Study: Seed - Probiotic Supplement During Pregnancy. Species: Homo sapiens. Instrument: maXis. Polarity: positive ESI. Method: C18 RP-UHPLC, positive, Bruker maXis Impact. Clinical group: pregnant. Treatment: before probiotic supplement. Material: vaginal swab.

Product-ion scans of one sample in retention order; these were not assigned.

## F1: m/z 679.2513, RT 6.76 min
strong (>30%): 337.1040 365.1345
medium (5-30%): 338.1068 339.1563 366.1373 676.2896
weak (<5%): 163.0745 319.1916 676.9083 677.2932

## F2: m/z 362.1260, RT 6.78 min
strong (>30%): 105.0313 160.9892 163.0730
medium (5-30%): 106.0350 164.0757 178.9993 197.0100 243.0966
weak (<5%): 77.0363 215.0218

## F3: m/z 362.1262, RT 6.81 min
strong (>30%): 105.0313 163.0727
medium (5-30%): 160.9882 178.9994 197.0115 243.0965
weak (<5%): 106.0337 164.0786 215.0209 283.0293

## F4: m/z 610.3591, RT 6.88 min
strong (>30%): 610.3566
medium (5-30%): 608.0190 608.3492
weak (<5%): 89.0577 121.0629 133.0841 177.1105 451.2277 566.3315 608.6910

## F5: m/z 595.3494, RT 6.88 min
strong (>30%): 595.3474
medium (5-30%): 593.3409 593.6757
weak (<5%): 89.0586 121.0633 124.0793 133.0846 144.0736 177.1107 451.2224

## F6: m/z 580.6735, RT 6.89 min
strong (>30%): 580.6714
medium (5-30%): 578.6680 578.9986
weak (<5%): 89.0576 121.0617 133.0829 177.1100 451.2314 578.3652 578.8645

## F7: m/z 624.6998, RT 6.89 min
strong (>30%): 622.0284
medium (5-30%): 540.0059 623.0312 624.6995
weak (<5%): 393.9688 455.9856 475.9927 477.9890 541.0081 558.0153

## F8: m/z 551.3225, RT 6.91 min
strong (>30%): 551.3203
medium (5-30%): 549.3134 549.6496
weak (<5%): 89.0576 121.0619 133.0838 177.1082 233.0664 287.1427 451.2269

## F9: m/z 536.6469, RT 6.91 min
strong (>30%): 536.6451
medium (5-30%): 133.0835 534.6386 534.9729
weak (<5%): 89.0577 121.0621 451.2282 495.2630 534.3383 534.8396

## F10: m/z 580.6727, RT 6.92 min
strong (>30%): 580.6697
medium (5-30%): 578.6648 579.0016
weak (<5%): 133.0834 177.1090 451.2258 536.6512 536.9811 578.3602 578.8678

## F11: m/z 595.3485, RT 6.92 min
strong (>30%): 595.3505
medium (5-30%): 593.3411 593.6763
weak (<5%): 89.0579 133.0840 271.1524 344.9015 551.3271 551.6503 592.3466

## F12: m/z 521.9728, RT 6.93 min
strong (>30%): 521.9711
medium (5-30%): 519.9672 520.3027
weak (<5%): 89.0587 121.0622 133.0871 177.1118 233.0689 495.2561 507.2740

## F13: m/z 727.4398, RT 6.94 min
strong (>30%): 727.4387
weak (<5%): 89.0583 121.0637 133.0848 165.0895 177.1100 247.2055 291.2323 724.4281 724.9312

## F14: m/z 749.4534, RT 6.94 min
strong (>30%): 749.4517
weak (<5%): 89.0583 121.0636 133.0836 155.0960 177.1123 247.2043 291.2307 746.4418 746.9478

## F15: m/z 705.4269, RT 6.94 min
strong (>30%): 705.4254
weak (<5%): 89.0577 121.0632 133.0842 177.1106 247.2055 291.2306 702.4192 702.9210 703.4258

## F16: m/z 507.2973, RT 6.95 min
strong (>30%): 507.2968
medium (5-30%): 233.0685 505.2890
weak (<5%): 71.0831 247.2023 287.1480 315.1714 407.2076 419.2258 451.2265

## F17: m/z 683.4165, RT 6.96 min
strong (>30%): 683.4153
weak (<5%): 89.0588 121.0638 133.0849 177.1114 247.2070 291.2326 640.3596 680.4083 680.9092

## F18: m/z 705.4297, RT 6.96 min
strong (>30%): 705.4287
weak (<5%): 102.0658 133.0856 177.1128 247.2057 291.2336 702.4243 702.9184

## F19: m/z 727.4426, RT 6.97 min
strong (>30%): 727.4419
weak (<5%): 89.0573 121.0647 133.0859 291.2346 661.4030 661.9103 662.3989 669.3841 724.4346

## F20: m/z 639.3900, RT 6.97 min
strong (>30%): 639.3880
weak (<5%): 89.0586 102.0669 121.0631 133.0856 247.2054 291.2318 596.3354 636.3765 636.8817

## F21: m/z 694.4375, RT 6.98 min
strong (>30%): 661.4016 661.9033 662.4055
medium (5-30%): 133.0853 144.0764 451.2340 662.9105 669.3844 669.8853 691.4087

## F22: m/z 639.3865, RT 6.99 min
strong (>30%): 639.3852
weak (<5%): 89.0587 121.0631 133.0842 247.2042 596.3288 636.3762 636.8762 637.3808

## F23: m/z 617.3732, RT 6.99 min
strong (>30%): 617.3716
weak (<5%): 133.0848 247.2053 393.9714 477.9928 540.0081 558.0198 614.3600 614.8635 615.3649

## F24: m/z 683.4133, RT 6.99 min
strong (>30%): 683.4122
weak (<5%): 89.0577 121.0641 133.0843 177.1090 247.2063 617.3743 617.8707 680.3993 680.9147

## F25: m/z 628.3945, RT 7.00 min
strong (>30%): 595.3591 595.8610
medium (5-30%): 89.0591 133.0847 177.1107 407.2047 596.3607 603.3393 603.8469 625.3662

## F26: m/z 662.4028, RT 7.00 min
strong (>30%): 662.4002
medium (5-30%): 595.3572
weak (<5%): 102.0651 121.0642 133.0842 177.1118 423.1963 595.8571 659.0657 659.3893

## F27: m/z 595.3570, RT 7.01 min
strong (>30%): 595.3555
weak (<5%): 89.0576 121.0624 133.0827 147.0777 247.2041 271.1489 419.2332 592.3502 592.8467

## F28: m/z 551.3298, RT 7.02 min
strong (>30%): 551.3284
weak (<5%): 89.0575 121.0632 133.0835 247.2034 488.2539 508.2737 548.3217 548.8237 549.3216

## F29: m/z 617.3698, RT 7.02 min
strong (>30%): 617.3685
medium (5-30%): 477.9879 540.0053 558.0176
weak (<5%): 331.9515 393.9706 413.9730 415.9720 455.9864 475.9916

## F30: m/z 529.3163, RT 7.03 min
strong (>30%): 529.3159
weak (<5%): 89.0570 121.0641 133.0815 165.0900 341.3067 342.3081 466.2437 526.3082 526.8108

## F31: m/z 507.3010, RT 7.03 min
strong (>30%): 507.3030
weak (<5%): 89.0563 121.0617 133.0839 247.2032 287.1463 375.2001 504.2929 504.7973 505.2960

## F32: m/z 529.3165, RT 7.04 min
strong (>30%): 529.3159
weak (<5%): 89.0574 247.2020 331.1692 341.3074 347.1606 466.2495 526.3127 526.8076 527.3106

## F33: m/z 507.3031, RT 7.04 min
strong (>30%): 507.3015
weak (<5%): 121.0625 133.0852 199.0927 247.2041 271.1492 444.2351 504.2912 504.7969 505.2944

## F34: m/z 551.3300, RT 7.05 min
strong (>30%): 551.3297
weak (<5%): 121.0612 133.0840 177.1101 261.2202 303.1429 407.2024 548.3198 548.8201 549.3239

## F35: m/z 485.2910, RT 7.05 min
strong (>30%): 485.2900
medium (5-30%): 482.2778
weak (<5%): 133.0834 155.0681 247.2048 331.1653 419.2193 482.7917

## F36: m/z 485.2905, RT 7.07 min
strong (>30%): 485.2888
weak (<5%): 121.0616 342.3053 482.2786 483.2909

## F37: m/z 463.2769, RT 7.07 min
strong (>30%): 463.2762
medium (5-30%): 375.2006 379.1602 380.1609 415.1792 433.1931 460.2619 460.7746

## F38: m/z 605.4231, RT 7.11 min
strong (>30%): 605.4230
weak (<5%): 191.1072 385.1814 495.2518 541.3481 573.3429 573.8326 602.3513 602.8508

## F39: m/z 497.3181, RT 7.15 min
strong (>30%): 497.3181
weak (<5%): 89.0560 102.0655 133.0851 379.1603 385.1792 397.1674 415.1826 433.1935 494.3087

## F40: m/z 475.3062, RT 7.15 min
strong (>30%): 473.3440 475.3047
weak (<5%): 146.0913 385.1796 472.2999 472.7985 473.2673

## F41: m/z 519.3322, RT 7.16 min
strong (>30%): 517.3715 519.3310
weak (<5%): 133.0832 184.0708 385.1736 395.1304 414.1465 516.3284 516.8257 517.3103

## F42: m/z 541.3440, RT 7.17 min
strong (>30%): 541.3444
weak (<5%): 89.0573 133.0837 379.1502 397.1722 538.3362 538.8385 539.3094

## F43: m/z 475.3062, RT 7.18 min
strong (>30%): 473.3462 475.3044
medium (5-30%): 472.2968
weak (<5%): 385.1777 411.1328 413.1411 419.2697 472.7978

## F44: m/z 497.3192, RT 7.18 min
strong (>30%): 497.3182
medium (5-30%): 494.8112
weak (<5%): 233.0704 379.1605 385.1787 397.1649 415.1850 433.2013 494.3069

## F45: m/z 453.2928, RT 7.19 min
strong (>30%): 453.2917
medium (5-30%): 385.1762 450.2823
weak (<5%): 89.0590 133.0867 218.0941 328.1731 428.2775 450.7931

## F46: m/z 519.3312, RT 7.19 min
strong (>30%): 519.3311
medium (5-30%): 517.3708
weak (<5%): 89.0573 90.0604 133.0833 184.0730 385.1776 395.1281 516.3135 516.8270

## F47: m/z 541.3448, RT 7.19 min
strong (>30%): 541.3448
weak (<5%): 379.1638 385.1779 475.8068 538.3335 538.8340

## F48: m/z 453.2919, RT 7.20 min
strong (>30%): 453.2919
weak (<5%): 450.2782 450.7812 451.2827 451.7890

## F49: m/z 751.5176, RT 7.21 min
strong (>30%): 751.5184
weak (<5%): 749.5070

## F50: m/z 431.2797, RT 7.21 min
strong (>30%): 429.3156 431.2792
weak (<5%): 428.2675

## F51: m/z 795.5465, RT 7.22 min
strong (>30%): 795.5458
weak (<5%): 795.4034

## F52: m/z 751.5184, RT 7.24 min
strong (>30%): 751.5186
weak (<5%): 749.4944

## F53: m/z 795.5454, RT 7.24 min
strong (>30%): 795.5458

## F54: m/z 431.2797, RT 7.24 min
strong (>30%): 431.2787
medium (5-30%): 428.2675 429.2798 429.3177

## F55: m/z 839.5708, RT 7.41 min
strong (>30%): 839.5721
weak (<5%): 837.5566

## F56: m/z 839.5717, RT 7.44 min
strong (>30%): 839.5729

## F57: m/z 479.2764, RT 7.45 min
strong (>30%): 136.9980 219.0030
medium (5-30%): 191.0080 200.9906 237.0117 293.0775 349.1400 476.3118 477.3107
weak (<5%): 193.0635

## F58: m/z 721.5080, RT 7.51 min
strong (>30%): 721.5047
medium (5-30%): 445.2324
weak (<5%): 446.2336

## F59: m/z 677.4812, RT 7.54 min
strong (>30%): 677.4808
weak (<5%): 184.0713 337.1026 675.4610

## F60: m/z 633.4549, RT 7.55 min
strong (>30%): 633.4550
weak (<5%): 563.4022

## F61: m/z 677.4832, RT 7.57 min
strong (>30%): 677.4822
weak (<5%): 184.0719 619.4411 675.4721

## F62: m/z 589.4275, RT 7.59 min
strong (>30%): 589.4288
weak (<5%): 409.3439 531.3878 587.4059

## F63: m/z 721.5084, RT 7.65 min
strong (>30%): 721.5078
medium (5-30%): 721.4396

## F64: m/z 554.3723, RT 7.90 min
strong (>30%): 554.3709
medium (5-30%): 551.6312

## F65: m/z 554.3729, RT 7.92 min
strong (>30%): 554.3713
medium (5-30%): 551.6282

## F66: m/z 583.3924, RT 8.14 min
strong (>30%): 583.3942
medium (5-30%): 558.0144 581.2939

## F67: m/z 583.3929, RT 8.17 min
strong (>30%): 583.3934

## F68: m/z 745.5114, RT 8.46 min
strong (>30%): 745.5063
medium (5-30%): 184.0714

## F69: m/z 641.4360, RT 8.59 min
strong (>30%): 641.4353
medium (5-30%): 283.2654 311.2932

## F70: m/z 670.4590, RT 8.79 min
strong (>30%): 670.4595
weak (<5%): 184.8909

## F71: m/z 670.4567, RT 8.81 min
strong (>30%): 670.4579
weak (<5%): 184.8877

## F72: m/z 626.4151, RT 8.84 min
strong (>30%): 623.0352
medium (5-30%): 541.0090 624.0369 626.4152
weak (<5%): 456.9916 476.9981 477.9899 478.9896 540.0119 622.0267

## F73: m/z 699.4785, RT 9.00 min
strong (>30%): 699.4772
weak (<5%): 184.0681 697.4618

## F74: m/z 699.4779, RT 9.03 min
strong (>30%): 699.4782
weak (<5%): 184.0706 284.8132

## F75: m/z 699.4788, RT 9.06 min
strong (>30%): 699.4777
weak (<5%): 184.0717

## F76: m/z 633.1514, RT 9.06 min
strong (>30%): 633.1509
weak (<5%): 268.0054 283.0496 299.0499 355.0710 356.0716 357.0626

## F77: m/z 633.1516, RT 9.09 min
strong (>30%): 633.1509
weak (<5%): 223.0606 224.0618 225.0452 281.0477 283.0499 285.9992 301.0622 356.0733 357.0682

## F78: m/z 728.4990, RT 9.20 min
strong (>30%): 728.4979
medium (5-30%): 724.9787
weak (<5%): 543.5167 725.4791 725.8306

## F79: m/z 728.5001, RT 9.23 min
strong (>30%): 728.4988
weak (<5%): 725.4805 725.8268

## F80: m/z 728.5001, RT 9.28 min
strong (>30%): 728.4991
weak (<5%): 337.1049 725.5024 725.8332 726.1710

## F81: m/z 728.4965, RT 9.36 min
strong (>30%): 728.4953
medium (5-30%): 184.8818 446.7154 667.4926 725.4955 725.8249 726.1710 726.4974

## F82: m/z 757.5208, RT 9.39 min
strong (>30%): 757.5204
medium (5-30%): 184.0720
weak (<5%): 284.8225

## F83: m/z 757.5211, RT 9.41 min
strong (>30%): 757.5207
medium (5-30%): 184.0713
weak (<5%): 185.0736 284.8117

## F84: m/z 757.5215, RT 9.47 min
strong (>30%): 757.5207
weak (<5%): 81.0293 184.0713 284.8134

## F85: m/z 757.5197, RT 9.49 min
strong (>30%): 757.5212
weak (<5%): 184.0715 184.8859 284.8152 755.3259

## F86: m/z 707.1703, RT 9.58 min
strong (>30%): 707.1705
weak (<5%): 184.0726 185.0762 225.0599 300.0645 356.0685 357.0628 358.0680 361.0279 373.0980

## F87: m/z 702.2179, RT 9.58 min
strong (>30%): 184.0723 223.0626 281.0501 299.0596 341.0150 355.0678 356.0701 359.0270 371.1010 429.0891

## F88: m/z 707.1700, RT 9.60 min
strong (>30%): 707.1698
medium (5-30%): 184.0709
weak (<5%): 115.0741

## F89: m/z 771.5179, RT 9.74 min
strong (>30%): 771.5181
medium (5-30%): 115.0724 184.0684 284.8162 344.7669 389.2500 445.2807 447.2898 503.3160 748.5123

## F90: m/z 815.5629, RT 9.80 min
strong (>30%): 815.5635
weak (<5%): 184.0694 352.7991

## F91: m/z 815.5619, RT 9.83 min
strong (>30%): 815.5626
weak (<5%): 184.0687 186.1231

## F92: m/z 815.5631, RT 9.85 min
strong (>30%): 815.5637
weak (<5%): 184.0719 190.9003 389.2452 447.2931

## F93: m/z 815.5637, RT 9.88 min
strong (>30%): 815.5630
medium (5-30%): 814.5554 815.0581
weak (<5%): 815.2827 815.7274 815.9097

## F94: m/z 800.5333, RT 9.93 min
strong (>30%): 800.5387
medium (5-30%): 115.0716 117.0883 175.1327 186.1235 447.2950 505.3348 563.3819 621.4131 679.4678

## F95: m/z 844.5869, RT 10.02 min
strong (>30%): 844.5838 845.0865
medium (5-30%): 843.5726 844.0785

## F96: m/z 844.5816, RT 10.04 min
strong (>30%): 844.5843
weak (<5%): 184.8844 843.0691

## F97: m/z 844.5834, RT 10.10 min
strong (>30%): 844.5833
medium (5-30%): 843.5754 844.0746
weak (<5%): 844.8486 844.9161

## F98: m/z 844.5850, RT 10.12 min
strong (>30%): 844.5836
medium (5-30%): 843.5778 844.0804
weak (<5%): 844.9849

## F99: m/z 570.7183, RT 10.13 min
strong (>30%): 570.7197 571.0520
medium (5-30%): 570.0377

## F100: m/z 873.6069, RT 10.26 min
strong (>30%): 873.6065
weak (<5%): 190.9000

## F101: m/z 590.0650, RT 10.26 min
strong (>30%): 590.0675
medium (5-30%): 115.9622 119.9534 142.9364 365.1286

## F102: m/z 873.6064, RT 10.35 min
strong (>30%): 873.6050
weak (<5%): 190.8998 737.4963

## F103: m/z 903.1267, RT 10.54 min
strong (>30%): 903.1271
medium (5-30%): 901.6164
weak (<5%): 157.1231 505.3157

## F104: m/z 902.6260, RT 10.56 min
strong (>30%): 902.6279
weak (<5%): 69.0440 389.2420 563.3709

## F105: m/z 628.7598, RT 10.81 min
strong (>30%): 628.7603
weak (<5%): 115.9617 203.0907 232.1115 249.0622 266.9977 320.6739 355.0716 447.2985 625.0366

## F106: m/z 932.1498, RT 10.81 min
strong (>30%): 932.1502
weak (<5%): 389.2564 505.3248 930.6357

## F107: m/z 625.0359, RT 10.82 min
strong (>30%): 622.0294
medium (5-30%): 540.0064 623.0320
weak (<5%): 393.9698 415.9721 455.9876 475.9937 477.9896 541.0084 558.0167

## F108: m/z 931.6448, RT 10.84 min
strong (>30%): 931.6478
weak (<5%): 190.9039 222.2248

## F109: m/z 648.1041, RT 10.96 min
strong (>30%): 648.1066
medium (5-30%): 203.0894 337.1145

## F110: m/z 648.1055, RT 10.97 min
strong (>30%): 648.1060 648.4388
medium (5-30%): 647.4390 647.7710
weak (<5%): 648.2045

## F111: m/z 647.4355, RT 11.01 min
strong (>30%): 647.4371
medium (5-30%): 117.9598 409.7712 438.7968 467.3038 496.8333

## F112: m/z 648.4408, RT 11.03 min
strong (>30%): 648.4417
weak (<5%): 505.3383 646.7786

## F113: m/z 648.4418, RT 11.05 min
strong (>30%): 648.4418
weak (<5%): 117.9602 233.0055 249.0587 337.1022 563.3814

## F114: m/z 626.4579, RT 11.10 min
strong (>30%): 623.0326 624.0339
medium (5-30%): 541.0093
weak (<5%): 394.9720 456.9894 476.9944 477.9829 478.9913 540.0043 559.0256

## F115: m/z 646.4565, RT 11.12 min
strong (>30%): 117.9575 389.2503 585.4535 621.4291

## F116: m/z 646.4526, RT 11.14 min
strong (>30%): 117.9550 261.1328 313.1972 438.2875

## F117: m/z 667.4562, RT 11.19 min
strong (>30%): 667.4528
medium (5-30%): 117.9593 337.1053 648.1166 648.4467 648.7728 649.1083

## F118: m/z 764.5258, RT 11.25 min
strong (>30%): 764.1929 764.5250 764.8614
